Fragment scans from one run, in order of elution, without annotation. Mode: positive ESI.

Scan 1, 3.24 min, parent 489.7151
86.0945	755
87.0527	292
120.0785	404
130.0658	224
130.0830	176
159.0928	551
170.0789	172
205.0951	204
213.1097	188
246.1274	184
247.1367	232
288.1767	176
375.0861	176
428.1854	200
435.7659	176
451.6718	228
487.7433	236
489.7113	999

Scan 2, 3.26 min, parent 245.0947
86.0946	104
88.0158	49
116.0152	146
139.9951	53
142.0693	142
144.0098	144
162.0208	189
163.0154	78
177.0173	53
193.1250	44
198.0694	51
221.1419	73
222.9192	58
223.0572	95
224.0248	49
227.0852	64
242.0693	78
245.0946	999

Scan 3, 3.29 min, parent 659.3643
86.0908	261
171.1145	82
175.1249	78
187.1124	74
191.0473	86
201.1198	82
214.1430	103
229.1573	89
241.1220	80
242.1488	145
249.1192	91
253.1082	80
355.2307	72
443.2476	103
454.1768	114
460.1211	82
544.2846	80
659.3630	999

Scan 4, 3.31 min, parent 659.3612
116.0684	152
180.1023	115
213.1145	109
242.1567	134
244.1285	109
287.1573	121
369.1926	134
431.2338	115
454.1869	115
459.1707	109
492.2198	137
553.2232	112
558.6642	152
586.3454	115
656.3694	140
657.3709	246
657.8245	167
659.3709	999

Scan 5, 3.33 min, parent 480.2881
86.0924	218
120.0772	93
166.0844	73
185.1634	543
200.1377	163
213.1578	644
214.1597	84
217.1171	232
228.1383	102
287.1483	210
300.0932	76
327.2025	242
357.0898	105
374.2151	148
375.0989	124
430.7646	84
440.2892	110
480.2876	999

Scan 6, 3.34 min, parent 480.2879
86.0935	289
183.1133	73
185.1634	541
200.1382	149
213.1585	646
217.1186	154
228.1335	125
303.1713	96
327.1999	205
374.2116	207
375.1069	123
430.7583	117
431.2509	84
440.2932	85
457.0819	66
471.7808	72
472.2737	71
480.2890	999

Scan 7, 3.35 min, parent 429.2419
86.0949	209
104.0510	131
116.0674	163
130.0842	209
136.0761	503
137.0766	189
172.0748	134
173.1274	999
201.1228	898
224.0624	271
235.1065	127
238.8708	140
251.0981	140
260.1966	343
365.1179	131
380.1806	134
381.1926	131
420.2392	180

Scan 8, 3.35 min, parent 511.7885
86.0952	482
136.0723	819
138.0831	210
159.0894	273
204.0435	219
204.1368	322
213.1185	263
241.1351	234
254.0744	292
258.1405	195
359.1244	283
377.1479	263
441.1023	195
449.9946	190
481.1958	200
503.2804	253
509.3502	205
511.7928	999

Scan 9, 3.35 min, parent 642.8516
86.0944	361
116.0710	517
120.0831	403
136.0755	397
137.0802	271
143.1131	403
213.1213	283
228.1332	253
236.1056	271
391.2068	584
439.2769	253
468.7250	241
551.1873	301
582.2958	463
596.2216	253
640.9859	403
641.0984	271
642.8456	999

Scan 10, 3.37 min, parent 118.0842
76.9307	47
111.9706	97
112.9911	97
118.0827	999

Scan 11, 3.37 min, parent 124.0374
109.0325	83
113.9594	74
124.0382	999

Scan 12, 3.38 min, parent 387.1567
126.0898	45
130.0635	48
138.0900	30
180.1006	999
181.1033	115
303.1698	67
305.1862	286
306.1909	53
385.1714	32

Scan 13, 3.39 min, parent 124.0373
84.9557	86
90.9468	59
102.9676	73
117.9578	54
124.0382	999

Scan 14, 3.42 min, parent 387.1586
126.0865	31
130.0635	54
180.1013	999
181.1048	88
305.1864	255
306.1917	41
354.6544	37

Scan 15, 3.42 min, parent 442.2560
86.0941	404
116.0688	710
182.1208	92
183.1455	130
200.1287	650
201.1308	89
211.1453	238
212.1510	143
215.1394	727
216.1426	125
228.1209	579
324.2265	119
325.2332	108
327.1935	999
328.1959	155
439.2900	119
440.2960	258
442.2618	82

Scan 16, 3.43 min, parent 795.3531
86.0922	185
120.0779	308
173.1269	269
180.1032	217
201.1198	221
217.0992	130
219.1471	400
220.1507	180
247.1438	143
262.1210	126
343.1688	102
361.1955	115
458.1558	98
464.2421	126
654.5078	102
695.3115	122
793.3766	165
795.3524	999

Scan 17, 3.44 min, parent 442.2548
86.0936	261
116.0689	607
142.1261	106
183.1453	149
200.1253	648
211.1402	450
212.1473	200
215.1363	785
228.1238	749
324.2299	171
325.2328	232
327.1926	999
328.1953	360
336.1273	103
439.7386	106
440.2473	140
440.2896	603
442.2542	241

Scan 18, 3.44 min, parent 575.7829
120.0775	999
173.1211	218
181.1102	218
185.0925	349
212.1058	242
217.1409	260
250.1399	209
265.1451	228
283.1359	344
300.1891	228
385.2236	404
517.2371	376
517.7444	270
526.5064	520
531.4993	232
566.8124	232
573.2973	316
573.6666	228

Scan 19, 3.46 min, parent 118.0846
96.0216	106
98.0152	75
100.0261	88
108.0195	100
112.9638	53
118.0871	999

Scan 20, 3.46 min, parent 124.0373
90.9476	85
113.9530	129
122.0179	58
124.0371	999

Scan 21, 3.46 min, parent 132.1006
86.0934	786
90.9016	71
90.9453	111
113.9612	47
121.9603	174
122.9999	107
132.0988	999

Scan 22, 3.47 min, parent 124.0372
79.0469	65
80.0468	86
84.9548	63
95.8966	81
99.9463	112
113.9398	52
113.9586	86
124.0367	999

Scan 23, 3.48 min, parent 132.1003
86.0934	999
90.0111	109
98.9849	90
115.0595	62
118.9784	65
121.0254	123
132.0975	503

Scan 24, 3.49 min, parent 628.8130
120.0782	242
131.0812	305
136.0783	268
155.0774	253
167.0906	191
186.0766	176
199.1763	217
228.0968	169
284.2039	191
285.1990	169
288.1173	312
409.1797	151
446.1926	202
482.2946	162
510.2697	195
593.2537	162
626.3411	213
628.8174	999

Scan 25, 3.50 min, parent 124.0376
84.9549	66
99.9429	66
101.0050	79
107.0562	82
109.9292	88
117.9545	44
124.0376	999

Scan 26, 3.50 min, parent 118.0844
117.0249	110
117.9551	53
118.0503	117
118.0861	999

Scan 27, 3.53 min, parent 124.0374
79.0513	59
82.9395	33
109.0390	61
124.0379	999

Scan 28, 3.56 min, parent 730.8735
120.0804	293
187.1068	244
213.1217	143
215.1066	195
244.1266	205
300.1516	192
318.1708	299
347.2276	199
407.1421	156
407.1990	146
546.3385	199
613.5831	189
665.3274	176
698.3530	244
727.4290	433
728.3664	166
728.4432	150
730.8723	999

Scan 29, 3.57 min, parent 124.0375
80.0482	79
99.9456	38
124.0364	999

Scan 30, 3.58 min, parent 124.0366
79.0517	69
84.9561	59
90.9449	64
99.9446	43
106.0307	82
113.9593	199
124.0372	999

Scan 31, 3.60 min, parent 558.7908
86.0914	147
116.0777	185
120.0799	999
129.1023	192
175.1177	287
177.1019	215
184.0751	192
233.1633	294
261.1137	226
261.1533	283
270.1638	155
274.9157	181
281.1177	162
398.1433	162
418.6998	162
520.3142	226
557.2565	173
558.7830	256

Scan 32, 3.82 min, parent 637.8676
120.0705	79
125.0705	75
129.1003	133
136.0744	99
159.0895	81
171.1486	99
199.1430	78
199.1800	315
227.1765	411
256.1424	82
326.2459	153
344.6865	121
425.3131	75
524.7834	129
590.3051	81
635.3347	135
635.8478	75
637.8690	999

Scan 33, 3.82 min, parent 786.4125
172.0719	108
196.0990	120
229.0901	88
243.0610	90
282.0891	118
284.1107	90
284.1437	111
296.1368	164
395.2149	120
508.2946	136
541.2332	90
617.1432	88
621.3699	97
631.2591	97
783.3585	97
783.4052	92
784.8625	102
786.4156	999

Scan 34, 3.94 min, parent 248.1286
105.0684	273
114.0324	182
116.0690	999
121.1014	200
124.0936	345
125.0894	209
141.1430	182
154.0294	245
168.9740	236
183.0224	227
187.0039	282
189.1657	136
201.0051	300
204.0624	164
227.0831	336
230.1112	154
239.1008	173
241.9920	372

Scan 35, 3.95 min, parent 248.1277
100.9908	152
113.0365	129
116.0678	382
149.1275	129
160.9803	87
167.0202	55
188.0748	134
191.0746	134
193.0005	115
202.1193	124
206.9714	97
217.1520	157
221.1573	129
223.0840	78
225.8635	115
233.0280	97
246.1441	87
248.1253	999

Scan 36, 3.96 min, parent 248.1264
105.0675	110
106.0637	150
113.0582	105
116.0676	754
117.0246	175
117.0684	165
129.9758	130
149.0575	110
161.1030	120
173.0116	125
177.0181	115
194.1253	125
213.0049	110
214.9350	120
217.0579	140
229.0414	170
231.1331	115
248.1251	999

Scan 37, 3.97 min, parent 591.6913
86.0929	139
110.0704	119
129.1007	257
147.1118	164
159.0904	220
180.1009	121
213.1237	999
229.1538	164
231.1243	119
244.1269	115
256.1429	168
329.8646	121
423.9059	479
424.2356	556
493.7919	364
587.3179	162
589.3005	251
591.6932	158

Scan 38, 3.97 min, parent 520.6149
86.0937	203
104.0506	403
120.0801	371
129.1023	126
133.0323	105
217.1348	357
245.1311	130
270.1439	94
338.1551	158
347.1544	120
451.1694	156
459.2043	98
500.2735	124
504.2826	115
514.2753	194
514.6055	166
518.2845	252
520.6107	999

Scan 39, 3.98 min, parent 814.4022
120.0801	334
167.0792	120
177.1001	198
212.1047	204
213.1035	131
239.1108	141
294.1092	174
354.1432	120
382.2119	185
425.1830	149
482.2008	275
664.3385	123
692.3388	198
693.3466	155
777.4175	180
805.4119	634
806.4247	302
814.4046	999

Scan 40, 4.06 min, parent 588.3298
86.0933	233
120.0778	455
130.0647	150
136.0759	100
159.0885	107
164.0675	110
177.1031	128
199.1125	110
199.1819	314
203.1216	113
213.1219	403
227.1750	435
343.1667	999
344.1689	268
467.2415	181
586.3033	204
586.6276	199
588.3257	654

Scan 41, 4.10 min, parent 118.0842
94.9289	103
102.0113	85
104.0366	153
106.0189	110
118.0844	999

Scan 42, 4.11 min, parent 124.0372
80.0463	92
97.0278	67
124.0381	999

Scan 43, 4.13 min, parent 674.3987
151.0105	160
183.1444	185
185.1313	146
187.1432	383
193.1157	157
215.1319	428
285.1497	178
286.1710	205
343.1727	198
359.1572	157
488.1850	132
494.1985	132
533.1401	143
612.3121	160
665.3515	164
665.9875	202
672.4271	132
674.4022	999

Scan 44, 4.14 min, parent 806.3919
86.0944	294
120.0773	354
219.1356	297
219.1481	319
401.1818	250
514.2937	651
514.7935	253
515.2908	250
613.3374	405
665.3240	278
695.7904	228
767.6936	224
800.3930	405
801.3770	224
803.4008	297
804.3923	335
804.8794	231
806.3886	999

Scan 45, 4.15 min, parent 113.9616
90.9445	974
108.9526	615
113.9619	999

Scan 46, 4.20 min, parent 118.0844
76.9273	54
106.0087	104
118.0855	999

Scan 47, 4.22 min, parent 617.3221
136.0756	573
175.1187	243
207.1075	378
235.1064	999
235.1402	258
236.1167	206
297.0791	187
327.1640	228
337.2567	191
360.1554	666
492.2477	370
499.7621	221
513.2695	198
519.3414	251
519.3768	408
537.3810	180
581.7846	213
617.3231	905

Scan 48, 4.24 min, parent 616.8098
120.0786	327
121.0843	269
136.0702	235
207.1110	541
208.1229	252
235.1085	848
236.1124	315
334.1748	999
337.2552	285
366.1273	193
405.2158	260
499.7271	201
519.3912	319
523.2744	210
536.3107	206
552.2737	256
576.3022	210
616.8067	923

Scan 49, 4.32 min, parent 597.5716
86.0940	203
120.0779	699
130.0866	259
179.0651	458
239.1391	244
306.1431	259
345.1813	206
402.7248	226
424.2483	223
430.2488	253
443.2612	212
470.2629	338
497.2650	261
505.2626	212
551.2788	209
569.2969	447
595.3455	999
597.5670	291

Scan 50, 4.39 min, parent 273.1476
148.0586	329
165.0121	318
170.1065	736
192.9347	329
193.1228	340
195.1427	461
202.1072	373
212.0500	406
217.0813	329
223.1185	999
224.1058	340
231.1092	329
232.1204	450
250.1331	538
254.1071	329
262.0794	373
268.0563	329
271.1435	384

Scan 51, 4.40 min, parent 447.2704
121.1003	150
148.0613	80
180.1004	80
253.1997	82
271.1526	107
300.9321	92
314.9025	82
323.1279	75
371.1609	82
393.2773	77
410.2560	80
427.1757	95
430.2935	115
431.3077	95
445.1812	122
445.2540	314
445.7026	95
447.2754	999

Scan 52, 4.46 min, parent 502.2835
86.0936	158
144.0788	353
161.1046	175
201.1036	233
211.1410	118
217.1408	158
229.0977	184
257.1872	296
258.1869	126
342.0724	123
369.1245	132
371.2482	126
409.2304	195
451.2071	123
463.3036	129
465.1265	138
485.2325	161
502.2884	999

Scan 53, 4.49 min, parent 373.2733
84.0791	128
133.0998	125
143.0804	85
145.1000	150
159.1154	93
175.1472	110
213.1626	373
215.1783	150
221.1558	103
231.1712	128
242.1638	110
327.2472	93
335.2340	118
353.2536	160
355.2628	999
356.2679	531
371.2570	320
373.2736	876

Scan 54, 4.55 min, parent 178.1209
119.0467	188
120.0484	101
128.9643	118
130.9965	61
167.0217	83
168.0976	123
178.1228	999

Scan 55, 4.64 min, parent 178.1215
115.9568	78
119.0466	66
131.0062	153
149.0113	72
155.9711	38
167.0181	91
178.1196	999

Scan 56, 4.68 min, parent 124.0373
90.9445	47
99.9407	57
113.9617	49
124.0384	999

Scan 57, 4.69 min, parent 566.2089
371.2543	54
409.2033	135
427.2170	250
428.2212	69
445.2270	452
446.2289	145
447.2476	35
463.2396	59
525.1833	204
526.1944	40
543.1932	999
544.1971	250
545.1855	104

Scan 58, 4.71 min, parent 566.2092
371.2523	35
390.1794	32
407.1953	36
409.2032	106
427.2174	301
428.2223	163
433.2279	40
445.2248	489
446.2305	136
447.2371	31
463.2335	90
464.2340	46
525.1753	114
526.1938	41
543.1938	999
544.1968	203
545.1998	70

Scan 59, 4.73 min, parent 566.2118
371.2549	92
389.1859	50
409.2070	254
411.2259	144
427.2130	570
428.2119	79
445.2274	450
446.2273	154
447.2425	90
463.2396	133
464.2457	62
509.1849	50
525.1785	359
527.1987	118
528.1782	55
543.1929	999
544.1978	243
545.2070	285

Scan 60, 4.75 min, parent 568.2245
393.2073	245
394.2107	89
411.2210	415
412.2257	155
427.2108	93
429.2317	399
430.2319	135
445.2259	83
447.2404	350
448.2463	83
465.2560	80
509.1869	107
525.1756	75
527.1995	807
528.1998	193
543.1915	87
545.2094	999
546.2132	272

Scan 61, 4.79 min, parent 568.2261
355.2628	34
393.2080	250
394.2132	68
411.2203	457
412.2238	186
429.2315	471
430.2347	81
447.2423	330
448.2484	72
465.2533	69
509.1905	121
510.1892	41
527.1967	748
528.2015	215
529.2012	60
545.2083	999
546.2137	220
547.2065	151

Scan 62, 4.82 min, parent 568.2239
357.1730	44
393.2102	246
394.2116	67
411.2196	577
412.2221	134
429.2320	309
430.2370	70
447.2426	264
448.2419	50
465.2525	61
466.2514	32
509.1873	96
527.1981	538
528.1982	190
529.1980	53
545.2090	999
546.2111	191
547.2144	87

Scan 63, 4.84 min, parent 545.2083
301.2143	105
355.2676	212
373.2806	341
393.2126	349
411.2235	259
412.2309	191
427.1985	118
429.2242	219
430.2253	137
447.2123	105
447.2399	175
478.2205	101
498.4954	164
507.5080	212
527.1990	372
528.1957	231
543.1692	244
545.2081	999

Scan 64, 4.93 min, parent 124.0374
81.0662	50
90.9470	44
114.9625	65
124.0376	999

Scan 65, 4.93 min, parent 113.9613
90.9478	90
100.9414	269
113.9613	999

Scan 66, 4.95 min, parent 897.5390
211.1455	44
247.1717	43
259.1660	38
337.2513	50
353.2452	45
355.2616	561
356.2648	137
371.2545	53
373.2749	999
374.2760	268
391.2817	77
392.2914	35
409.3029	34
438.2279	42
489.3205	35
799.5702	183
800.5683	68
897.5459	53

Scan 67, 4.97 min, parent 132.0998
78.9959	69
86.0942	999
87.0994	123
108.9846	104
113.9634	211
115.0524	73
117.0450	127
124.0218	85
132.0993	849

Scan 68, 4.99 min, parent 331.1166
76.0417	117
105.0639	125
131.0829	109
143.0761	159
145.0994	125
181.1108	113
230.0528	113
243.1001	113
256.1303	176
260.1353	113
264.9755	113
284.1199	134
290.1481	176
296.0629	121
301.1241	138
320.1580	117
329.1841	167
331.1166	999

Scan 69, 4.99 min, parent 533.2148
142.9399	306
145.1050	108
156.0741	471
355.2698	106
362.2344	114
429.2250	114
465.2549	190
483.2648	266
493.2424	213
510.2577	120
511.2626	435
512.2605	118
512.3502	190
530.3049	146
530.3549	999
531.2404	163
531.3611	974
533.2109	600

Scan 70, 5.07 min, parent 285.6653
162.0212	63
178.0857	65
191.1057	70
193.1036	67
197.0453	68
206.1131	185
215.1220	426
224.1252	999
233.1317	504
234.1290	115
236.1371	80
242.1366	260
251.1372	368
254.1461	76
260.1452	708
262.8781	65
263.1498	169
272.1551	585

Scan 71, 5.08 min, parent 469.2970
159.1148	213
355.2636	600
401.2498	354
410.2569	569
410.7593	244
411.2211	378
419.2628	534
419.7652	349
428.2710	447
428.7719	315
429.2310	552
446.2778	228
447.2439	917
448.7824	418
457.7883	999
458.2919	335
465.2532	892
466.2569	291

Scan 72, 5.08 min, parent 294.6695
81.0687	189
107.0847	201
113.9607	334
121.1045	197
131.9760	240
143.0842	197
145.0992	216
161.1308	197
199.0723	193
200.0927	173
205.0948	405
214.1009	586
223.1060	999
232.1096	350
233.1306	268
234.1137	212
245.1326	177
293.1649	263

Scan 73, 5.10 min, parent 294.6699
95.0816	199
113.9633	353
119.0835	207
131.9723	146
133.0980	199
147.1174	334
154.9885	158
156.9916	278
185.1541	143
194.0036	150
205.0954	413
214.0990	608
223.1052	999
228.8571	158
235.1122	222
269.1780	176
277.2146	184
282.1384	218

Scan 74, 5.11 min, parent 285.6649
157.0646	97
159.1162	100
161.1348	102
196.0922	171
205.0990	97
206.1138	245
215.1194	493
224.0970	93
224.1261	999
225.1287	148
233.1294	634
242.1342	455
251.1387	494
260.1459	481
263.1511	304
272.1548	503
274.1585	128
283.1588	128

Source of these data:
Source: Mus musculus
Acquired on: maXis
Preparation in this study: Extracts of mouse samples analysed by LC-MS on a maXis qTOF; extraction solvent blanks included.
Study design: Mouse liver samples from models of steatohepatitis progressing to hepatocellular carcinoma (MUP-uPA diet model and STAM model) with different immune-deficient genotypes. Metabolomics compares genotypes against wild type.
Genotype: Iga knockout
Model: MUP-uPA
Dataset: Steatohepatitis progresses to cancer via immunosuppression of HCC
